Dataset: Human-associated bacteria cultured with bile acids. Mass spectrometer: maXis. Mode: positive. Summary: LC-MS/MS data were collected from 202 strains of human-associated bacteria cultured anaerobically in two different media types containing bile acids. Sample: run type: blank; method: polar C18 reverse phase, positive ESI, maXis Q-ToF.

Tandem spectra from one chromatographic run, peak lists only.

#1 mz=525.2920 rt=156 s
very strong | 525.2892
medium | 102.0541	114.0610	152.8875	190.8425	218.8688	219.0495	231.0336	232.9292	233.1365	234.9739	250.9399	258.1049	260.0212	279.0539	282.0938	308.8682	315.0100	321.9899	325.1634	327.8752	330.8045	335.7131	343.8606	345.9048	352.9055	358.3973	358.7792	362.8076	363.0665	368.1724	403.2474	435.1686	502.0285	520.9552	521.2692

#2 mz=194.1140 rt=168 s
very strong | 107.0492	135.0437
strong | 84.9596
medium | 86.9374	89.0389	95.0474	99.9842	108.0500	111.0061	111.0421	125.9943	127.9608	136.0491	136.8820	137.0484	145.8996	150.0905	150.9345	154.9387	164.1149	168.9822	188.9271	190.9732	194.1178
weak | 82.9315

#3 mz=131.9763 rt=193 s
very strong | 90.9026
strong | 86.0981	92.8996
medium | 78.9994	94.0096	104.0075	108.9115	108.9895	118.9243	120.9187	122.0225	126.9066

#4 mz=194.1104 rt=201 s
very strong | 107.0489	135.0457
medium | 89.0371	92.8990	108.0489	108.0809	118.0443	125.9710	130.9564	138.0232	139.0421	143.9215	172.9576

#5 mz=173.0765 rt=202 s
very strong | 90.9028
strong | 92.8999
medium | 84.9556	97.9364	98.9331	102.9718	106.9644	116.0137	117.0179	120.9083	122.0205	131.9226	131.9357	133.9267	141.9577	144.9333	145.9394	146.0023	149.9405	150.0099	152.9558	154.9509	165.1384

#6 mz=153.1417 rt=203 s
very strong | 153.1395
strong | 96.0811	125.1066
medium | 77.0393	89.9681	93.0559	102.0079	106.0776	111.0437	112.0215	113.9636	117.0703	125.0757	127.0852

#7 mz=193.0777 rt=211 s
very strong | 107.0487	135.0439
strong | 132.9076	170.9146
medium | 94.9390	105.0365	107.9296	108.0392	124.0066	124.9893	129.9728	133.0166	143.0296	148.9169	162.8961	173.8955	177.0796

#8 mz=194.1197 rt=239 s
very strong | 107.0492	135.0432
strong | 136.0464
medium | 85.9457	90.9020	96.9953	98.9746	100.9790	108.0832	117.1262	118.0412	120.9243	123.9631	125.9886	131.9199	134.0603	134.8927	136.9326	138.9652	154.0719	160.9885	168.8644	168.9244	172.9550	176.9020	188.9248

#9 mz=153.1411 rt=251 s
very strong | 153.1377
strong | 98.0606	151.0878
medium | 84.9602	92.8973	96.0820	110.0063	112.9568	117.9341	118.9167	136.9343

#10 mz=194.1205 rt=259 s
very strong | 135.0444
strong | 107.0484
medium | 88.9689	105.0708	107.0830	107.9291	108.0541	113.9391	118.9407	118.9686	132.9257	136.0450	137.0675	140.0025	149.9296	151.1118	161.0302	164.8970	168.9195	178.9357	188.9181	191.9007

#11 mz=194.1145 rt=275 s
very strong | 135.0446
strong | 107.0492
medium | 84.9419	84.9601	90.9059	92.8996	100.0761	102.9472	105.0715	108.0504	109.0544	109.9297	121.0293	124.1070	133.0188	136.0471	145.0496	147.0004	148.8990	148.9426	164.8733	170.9186	172.9539	186.9323	194.1158
weak | 85.9418	91.0532	107.9298	117.0693	135.0937	151.9357	165.9792	174.8786	179.0795

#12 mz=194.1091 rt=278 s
very strong | 135.0440
strong | 84.9606	107.0507	108.0525
medium | 76.9283	90.9007	102.9664	121.0499	122.0968	132.0680	133.0624	133.9579	134.9436	136.0479	150.0684	153.9585	154.0015	156.0321	164.9650	172.9646

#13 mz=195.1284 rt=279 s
very strong | 107.0489	135.0437
strong | 84.9582
medium | 90.9030	91.0536	98.9752	108.0537	120.9588	123.9834	147.0073	148.0948	152.1080	154.0732	155.9766	166.9830	169.0770	170.9141	170.9529	172.9534	174.9700	178.9186	180.0384	195.1278
weak | 76.9270	81.0323	84.0450	92.8998	95.0490	123.0042	183.8890

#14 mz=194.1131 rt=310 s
very strong | 135.0439
strong | 107.0495
medium | 79.0530	90.9079	98.0595	98.9861	105.9593	110.9759	118.9435	128.9890	135.0189	140.9508	141.9786	150.9567	154.9347	156.9936	167.9218	174.0269	183.0143	184.9939	185.0534	187.0242	187.9378

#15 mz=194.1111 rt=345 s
very strong | 135.0450
strong | 84.9590	107.0474
medium | 80.0563	98.0618	108.0506	108.9150	130.9314	132.9658	136.0465	152.9429	162.9039	172.9574	183.9104	190.9630
weak | 131.9203	186.9333

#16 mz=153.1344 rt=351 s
very strong | 153.1376
medium | 84.9597	89.9371	92.8970	96.0823	100.9432	124.0625	127.0860	134.0025

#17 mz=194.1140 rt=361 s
very strong | 107.0483	135.0454
strong | 154.0754
medium | 84.9584	90.9018	102.9452	108.0518	109.0603	109.9588	116.9695	123.9645	136.0499	137.9188	141.9683	162.9017	168.9459	169.9533	170.9696	188.9249	194.1126

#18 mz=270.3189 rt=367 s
very strong | 270.3186
strong | 186.2234
medium | 102.1273	121.1033	123.1136	135.0394	135.1208	156.8860	157.0004	187.2264	201.9234	217.0917	249.0820	254.2408	260.1036
weak | 184.2022	208.1199

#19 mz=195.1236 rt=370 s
very strong | 135.0456
strong | 107.0471
medium | 77.0365	83.9288	83.9758	92.9005	98.9744	102.9443	109.0642	119.0359	124.0482	134.8973	136.9346	139.1138	149.1030	151.9386	154.9371	156.9506	159.0918	166.9326	171.0842	181.1128	188.9242	190.9279	191.9864
weak | 109.9273	125.0826	136.0378

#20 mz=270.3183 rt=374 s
very strong | 270.3184
strong | 186.2240
medium | 85.1033	98.9825	119.0818	121.0979	137.0488	186.1956	187.1145	192.9099	206.8229	215.0713	241.0604	249.0807
weak | 102.1266

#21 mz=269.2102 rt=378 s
very strong | 186.2220
strong | 93.0718	102.1244	107.9496	109.0994	116.9331	152.1217	155.9153	181.1200	184.2139	186.1133	187.2270	192.9133	198.1065	203.0396	222.1365	239.0889	244.0793	245.0948	247.0936	267.1608
medium | 222.2833

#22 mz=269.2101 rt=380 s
very strong | 186.2214
strong | 133.9782	135.1141	154.9627	157.9754	161.0610	178.8924	187.9359	202.8774	209.0876	222.1356	263.1010	264.9271	266.9286
medium | 198.1389	255.1026

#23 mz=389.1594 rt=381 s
very strong | 247.0448
strong | 211.0280	229.0368	248.0484	249.0433	287.0628	288.0601	305.0674	323.0771
medium | 80.9451	91.0519	119.0839	123.1232	126.9739	128.9518	175.1120	200.9976	231.0291	235.0704	245.9292	251.0566	258.9813	272.0569	289.0481	290.0495	291.1446	296.8624	304.8469	308.0326	315.1573	321.1540	324.0767	325.0499	325.0854	330.2509	361.1178

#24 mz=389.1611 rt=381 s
very strong | 211.0251	247.0454	323.0773
strong | 91.0542	229.0338	230.0342	248.0486	287.0574	288.0556	305.0664	324.0801
medium | 135.0323	146.9851	154.0117	171.0064	209.0121	212.0227	213.0221	219.1106	227.8753	253.0743	257.0113	267.1028	269.0498	270.0471	280.0327	286.9970	289.0280	289.0555	306.0731	307.0394	310.9862	325.0782	371.2359	373.1652	387.2740

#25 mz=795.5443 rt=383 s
very strong | 795.5466
medium | 80.9460	101.0413	115.9653	199.9121	239.9206	262.9200	266.2765	371.2391	377.0992	395.2127	400.1816	415.7245	463.2151	498.0108	536.1867	543.0635	575.9993	592.9628	602.9587	627.9527	709.9999	716.9860	732.8942	755.6480	759.3857	793.0139	793.4609

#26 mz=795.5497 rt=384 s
very strong | 795.5466
strong | 184.0725
medium | 115.9606	137.1352	164.9188	175.9155	226.9591	274.0069	371.1541	386.9591	437.2171	451.2583	501.1011	504.0167	504.7703	520.8167	537.0133	551.2908	627.2986	630.9204	648.1486	658.6310	667.1444	669.0422	680.5091	695.9927	698.7386	706.9665	736.8201	791.2830	791.7396
weak | 411.1281

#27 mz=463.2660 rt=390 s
very strong | 463.2673
strong | 359.2147
medium | 90.9761	105.0464	133.9276	155.0719	171.0533	181.0515	184.0701	184.8885	195.0685	202.0653	224.9429	229.0009	240.2287	247.9275	253.0038	265.0912	304.8341	311.8205	321.2421	322.1490	337.8122	361.2263	395.8754	399.7989	428.1328	429.2356
weak | 258.8811

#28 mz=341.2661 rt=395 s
very strong | 341.2666
medium | 80.9460	118.9693	150.1332	162.9080	177.0956	229.9256	234.2297	236.8755	284.1350	301.1354	304.1189	339.1372	339.2501

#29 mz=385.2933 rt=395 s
very strong | 385.2928
medium | 107.0870	164.0871	199.0912	225.0420	299.0607
weak | 149.0404	151.0263	152.0703	158.1906	184.0713	184.8868	185.8877	186.9849	202.0517	203.9113	207.0082	207.0368	237.2317	259.2357	271.2411	273.0176	281.0520	281.1691	282.9752	283.0273	290.1911	297.0863	301.1417	312.8463	320.3107	321.1240	330.2847	339.0720	353.1733	383.2744

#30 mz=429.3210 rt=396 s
very strong | 429.3195
medium | 90.9759	158.9641	159.1289	193.0273	327.1179	372.1411	427.3011
weak | 128.9543	176.9704	184.8899	213.1237	259.2435	302.7899	309.3019	319.1477	334.0650	344.9789	354.7926	403.9287	409.1964	410.2851
